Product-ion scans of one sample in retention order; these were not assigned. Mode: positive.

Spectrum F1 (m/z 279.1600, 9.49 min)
         mass    height [%]
---------------------------
     262.2126             6
     261.2047            38
     251.2414             4
     244.1816             3
     243.2883            17
     237.1172             3
     233.2721             3
     223.2432             8
     221.2366             3
     219.2177             4
     217.1920             2
     209.2113             7
     205.8281             3
     205.0273           100
     195.1698             4
     187.1784             2
     181.1976             2
     179.2071             3
     173.2131             3
     167.0932             5
     165.1842             7
     163.1236             2
     151.1422             6
     149.0565            19
     147.1127             3
     141.0893             2
     123.1256             6
     109.1241             6

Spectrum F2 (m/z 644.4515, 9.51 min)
         mass    height [%]
---------------------------
     635.2766             7
     628.2277             8
     627.3858           100
     626.4317            40
     625.7582             6
     615.0711             7
     601.3733            15
     600.3381            35
     599.5013            24
     598.8704             7
     586.3969            19
     585.3537            13
     581.4560             9
     563.6237             8
     558.9976             7
     547.4193             8
     546.5922             7
     524.2202             6
     487.3502            26
     481.3822             9
     465.2485            11
     464.2821            39
     463.3268            11
     459.2844             8
     442.1017            10
     413.3034             6
     367.2279             5
     282.9802             6

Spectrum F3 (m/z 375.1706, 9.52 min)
         mass    height [%]
---------------------------
     375.1711            50
     319.1085           100
     263.0459            47

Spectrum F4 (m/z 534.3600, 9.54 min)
         mass    height [%]
---------------------------
     534.3603             7
     492.8854             8
     489.3020            40
     488.2971             4
     474.8691            14
     433.2389           100
     432.2364            43
     431.2314             4
     377.1769            91
     376.1738            78
     375.1719            17
     317.9072             3
     304.9017             4
     235.8997             2
     195.0020             4
     100.0272             2

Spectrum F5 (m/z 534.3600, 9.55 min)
         mass    height [%]
---------------------------
     489.9247             5
     489.3183           100
     488.3903            42
     487.4527             4
     433.2766            19
     432.2890            12
     431.2827             2

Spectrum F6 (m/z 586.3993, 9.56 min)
         mass    height [%]
---------------------------
     569.5361            18
     568.6501             6
     567.8325             4
     551.4530             2
     550.7692             2
     545.4131             5
     542.5673             2
     541.4564             5
     540.5768             2
     526.3423            20
     523.3754            10
     505.2429             3
     488.3244             7
     487.3330           100
     482.5865             2
     465.3878             5
     451.5186             2
     431.3854            10
     290.9098             2
     199.0947             3
     184.0240             2
     177.0513             2

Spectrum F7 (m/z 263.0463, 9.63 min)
         mass    height [%]
---------------------------
     246.0386             3
     245.1892           100
     235.1759             6
     234.1696             4
     231.1559             5
     221.1734            11
     219.2066             2
     218.1654             3
     207.2150             3
     205.1448            17
     203.2615             6
     202.2026             5
     189.1255            16
     187.1157             3
     183.1332            11
     163.1301             5
     148.9852             7
     147.1099             3
     137.0661             2
     135.1033             3
     123.0592             3
     115.0616             2
     110.0692             3
      71.0440             3

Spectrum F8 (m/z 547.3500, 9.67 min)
         mass    height [%]
---------------------------
     502.2834            35
     489.2704            50
     431.2321            43
     430.2617            31
     405.3140            86
     368.3475            30
     292.2327            42
     291.2324            59
     285.7443            38
     263.9244            30
     239.9941            31
     203.1424            46
     165.0908            33
     155.0502            31
     154.1096            24
     140.1325            31
     133.0857           100

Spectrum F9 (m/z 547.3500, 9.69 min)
         mass    height [%]
---------------------------
     538.9260             3
     538.2999             5
     530.3343           100
     529.3222            66
     515.2785             3
     502.2895            59
     501.3614             3
     491.2171             4
     489.2940             6
     488.2769            17
     487.3513            27
     471.2707             4
     470.4317             3
     459.3960             3
     449.2697             5
     442.6696             3
     432.2675             3
     405.4586             5
     397.2285             3
     389.2893             3
     362.2863            17
     361.4181             6
     341.2747             3
     291.1330             3
     288.2761             3
     176.9402             2
     138.0007             2

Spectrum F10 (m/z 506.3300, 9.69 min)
         mass    height [%]
---------------------------
     489.3011             5
     461.2200           100
     433.2390            29
     432.2362             7
     405.1580            12
     377.1770            62
     376.1741            41
     375.1691             8
     353.1862            31
     321.1159             6
     320.1100             4
     297.1252             2
     241.0606             2
     195.0020             3
     165.0302             2
     154.8836             2
     100.1118             2

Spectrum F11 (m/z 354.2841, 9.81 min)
         mass    height [%]
---------------------------
     337.2130            34
     336.2382             9
     309.2335             4
     175.0735            73
     103.0844           100

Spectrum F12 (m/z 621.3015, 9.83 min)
         mass    height [%]
---------------------------
     604.4884            44
     603.3333           100
     576.1300            13
     568.7603             5
     563.4014            14
     561.6132            11
     560.5569             8
     551.2755             4
     543.2134             4
     541.7759             5
     540.3717             4
     539.0558             4
     529.4141             4
     523.4434             5
     521.4188             6
     492.4050             5
     491.4777             8
     466.3571             4
     446.0011             4
     441.3831            10
     436.3841             5
     421.2596             4
     361.3389            30
     335.2221             4
     317.0467             4
     307.1475             4
     281.0888             7
     134.0246             5

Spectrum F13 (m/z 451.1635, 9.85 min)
         mass    height [%]
---------------------------
     434.2885             3
     433.2544            67
     415.3119             4
     407.2859             3
     406.1298            35
     405.1177             5
     395.0633           100
     393.3203             2
     389.2203             3
     388.2212             6
     387.1647            17
     377.1762             3
     366.1559             4
     353.2758             4
     331.1977             3
     315.2797             7
     314.2578             6
     313.2540             4
     268.2547             3
     165.0636             2

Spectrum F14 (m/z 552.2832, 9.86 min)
         mass    height [%]
---------------------------
     479.1347             3
     451.1627           100
     433.1507            17
     395.1003            75
     387.1910            17
     377.0885             8
     355.0114             3
     331.1305             9
     281.0528             4
     262.2926             3
     227.0351             3
     225.0441             4
     198.9085             3
     168.8188             3
     149.0440             3
     134.8753             3
     115.1179             3
     104.0672             3
      95.0851             6

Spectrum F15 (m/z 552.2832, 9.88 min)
         mass    height [%]
---------------------------
     535.2314            25
     534.4531            22
     533.5317             2
     517.3943             3
     508.2375             2
     507.3012             7
     506.2902             3
     496.2632            37
     495.2796             8
     494.3363             3
     489.4682             3
     479.1344            18
     471.3229             4
     465.1658             4
     454.4790             5
     451.1158           100
     445.0370             4
     411.3324             4
     395.1008             2
     371.2249             6
     369.0275             3
     293.1939             3
     290.2041             3
     239.2382             4
     223.1028             3
     221.0755             4
     198.9765             2

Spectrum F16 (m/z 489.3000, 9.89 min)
         mass    height [%]
---------------------------
     433.2397            35
     432.2351            10
     377.1769           100
     376.1740            62
     375.1702            12
     321.1141             6
     320.1111             8

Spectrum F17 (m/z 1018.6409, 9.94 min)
         mass    height [%]
---------------------------
    1001.4908            41
    1000.4701            28
     999.0422            18
     987.6057            13
     982.5071            18
     976.5566            17
     975.8109            10
     974.7217            22
     958.2177            11
     956.6461             6
     934.5088            11
     933.5677            24
     932.3962             8
     931.6401            34
     898.6544            25
     897.3899            16
     880.1041            14
     878.6249            57
     877.7393            16
     833.9196            23
     811.5975             8
     782.5577            35
     735.1329            10
     654.6963             6
     532.3729            58
     531.4276           100
     516.0238             7
     471.0846             5

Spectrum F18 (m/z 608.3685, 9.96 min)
         mass    height [%]
---------------------------
     591.4423            95
     590.5080           100
     583.0209            10
     573.2923            20
     563.3281            37
     555.2275            10
     553.3819            15
     552.3882            18
     550.2859             9
     548.2849            28
     535.2959            14
     532.1506            16
     521.3450            13
     520.4956            10
     510.5827            14
     507.3790            10
     503.2834            15
     490.3721             9
     488.3304            19
     487.1373            11
     479.0970            11
     478.4179            13
     463.4566             8
     435.3204            11
     423.4333            40
     404.3099            10
     267.2547            13
     266.3311            13

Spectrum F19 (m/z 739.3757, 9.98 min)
         mass    height [%]
---------------------------
     722.5500            53
     721.4688           100
     704.4452            15
     703.3914            27
     696.3875            18
     694.1354            21
     679.4220            33
     678.1918            14
     669.4197            19
     667.7506            18
     665.1173            14
     653.3615            12
     652.5675            22
     649.0272            12
     647.2084            19
     641.8533            31
     634.7023            18
     628.3590            31
     608.5232            25
     577.4552            28
     570.9325            14
     554.6063            69
     553.4488            13
     551.3505            12
     548.9661            15
     545.4796            21
     528.5154            15
     486.2288            14

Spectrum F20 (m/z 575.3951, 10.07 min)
         mass    height [%]
---------------------------
     566.2797            14
     558.3771            17
     557.4386            36
     533.3715             5
     531.4871             6
     530.3477           100
     527.9256            11
     527.2161            11
     519.1265            13
     517.2780            20
     512.3291             6
     501.3365            12
     499.9996             8
     498.9989             6
     490.4096            10
     488.2652            81
     478.3171             8
     477.3419            15
     474.5662             7
     433.2529            13
     431.3907             7
     416.1567             8
     403.2708             7
     399.2153             5
     390.3351            12
     389.3617             6
     343.1207             5
     321.2772             4

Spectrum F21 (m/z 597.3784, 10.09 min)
         mass    height [%]
---------------------------
     589.5064            22
     580.2418            54
     579.4534           100
     568.5597            13
     561.4803            21
     553.3442            18
     552.3783            39
     541.3745            63
     540.3296            24
     537.3682            14
     535.1569            13
     524.3367            15
     523.4191            28
     510.2733            12
     505.1715            14
     499.4758            21
     498.4189            15
     481.2312            13
     466.2561            13
     465.3510            21
     463.1332            13
     456.5090            15
     454.2721            45
     447.2510            15
     382.2753            12
     371.2415            20
     355.1446            26
     351.2797            15

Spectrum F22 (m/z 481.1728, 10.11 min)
         mass    height [%]
---------------------------
     481.1733            31
     425.1110           100
     369.1812            11
     369.0487            12
     313.1185            12
     283.1082             3
     195.0407            50
     184.0728             2
     181.0252             3
     165.0303             9
     112.9996             2

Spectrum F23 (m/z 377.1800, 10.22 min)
         mass    height [%]
---------------------------
     377.1775            47
     321.1141           100
     320.1117            38
     319.1084             4
     265.0511            50
     264.0490            41
     263.0457            12

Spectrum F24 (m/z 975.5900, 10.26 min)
         mass    height [%]
---------------------------
     957.5573             7
     943.4060             4
     920.5376             3
     919.2561             5
     901.1356             3
     888.8108             5
     887.1088             2
     843.6464             4
     829.5597             4
     781.2069             4
     699.6868             2
     589.6027             4
     569.1859             4
     541.3240             3
     531.3907             3
     489.2773            57
     488.2856           100
     487.3250            47
     433.2534            21
     432.2650            36
     431.1749            30
     377.2371            14
     376.1961            71
     375.1569            58
     354.3131             3
     319.1367            12
     264.0977             6
     263.0562             4

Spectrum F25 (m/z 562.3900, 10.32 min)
         mass    height [%]
---------------------------
     545.3397            36
     544.4843            36
     543.7288             4
     531.1622             4
     530.5076             8
     518.0827             4
     517.2475            87
     515.3743            12
     506.4078             9
     504.4200            12
     502.3650             7
     499.3842            10
     489.4960             5
     488.3683             8
     487.3849           100
     486.4409            10
     485.2750             7
     475.5062             6
     471.8239             5
     465.3490             8
     457.3751             6
     449.2046             9
     433.2574             6
     432.2826            10
     431.3152            10
     404.1353             4
     377.2919             4
     257.1174             4

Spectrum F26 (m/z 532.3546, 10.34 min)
         mass    height [%]
---------------------------
     532.3534             4
     487.2959            28
     431.2336            80
     375.1711           100
     319.1089             4

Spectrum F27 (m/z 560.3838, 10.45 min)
         mass    height [%]
---------------------------
     543.4568            33
     542.7148            57
     525.2369            24
     524.3173            12
     516.5225            11
     515.3519            50
     513.8158            20
     497.4045            29
     487.4396           100
     486.5042            11
     479.4101            12
     462.4144             9
     459.1272             7
     455.6934             8
     446.2734            10
     443.3114             8
     439.3588            17
     431.4330            21
     372.3701            16
     371.2290             7
     354.3620             8
     343.2219            12
     337.3547             8
     291.7764             8
     238.1199             8
     222.0187            11
     195.1938            11
     123.0555            11

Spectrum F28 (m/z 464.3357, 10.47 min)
         mass    height [%]
---------------------------
     464.3387           100
     447.0985            39
     446.3019            19
     433.1224             3
     419.2906            22
     409.0880             3
     408.1302            45
     405.3074             4
     404.2767             4
     401.3132             6
     387.3435             4
     298.0531             8
     297.1099             7
     267.2043             3
     261.2528             3
     243.2299            14
     217.1820             4
     203.1869             3
     201.1391             4
     177.0669             2
     171.1837             2
     159.1943             3
     145.0500             3
     135.0803             3
     133.0620             4
     131.0872             3
     123.0356             3
     119.1211             2

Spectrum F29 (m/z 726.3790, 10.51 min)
         mass    height [%]
---------------------------
     709.5887            18
     708.5190            90
     696.4545            15
     690.3470            36
     688.3883            14
     682.2849            13
     681.4390            20
     669.3301            17
     668.1042            15
     666.9683            24
     665.2119            12
     664.6003           100
     663.3796            14
     645.2151            24
     639.5307            15
     628.5332            44
     597.3424            17
     594.3665            11
     586.1006            15
     560.1360            15
     541.5793            48
     532.4164            24
     531.2736            11
     500.5766            14
     487.1854            23
     351.2784            11
     349.8822            14
     240.3008            13

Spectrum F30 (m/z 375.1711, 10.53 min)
         mass    height [%]
---------------------------
     375.1711            51
     319.1086           100
     263.0459            48

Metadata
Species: Mus musculus
Mass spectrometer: LTQ Orbitrap Velos
Preparation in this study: MPLEx chloroform/methanol extraction of homogenized lung; lipid (organic) phase analyzed by LC-MS/MS on LTQ Orbitrap Velos, positive mode.
This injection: time: 2 days; material: lung; method: lipidomics LC-MS/MS positive mode, LTQ Orbitrap Velos
Project: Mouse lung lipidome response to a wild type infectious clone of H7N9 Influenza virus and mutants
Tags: omics, lipidomics, H7N9
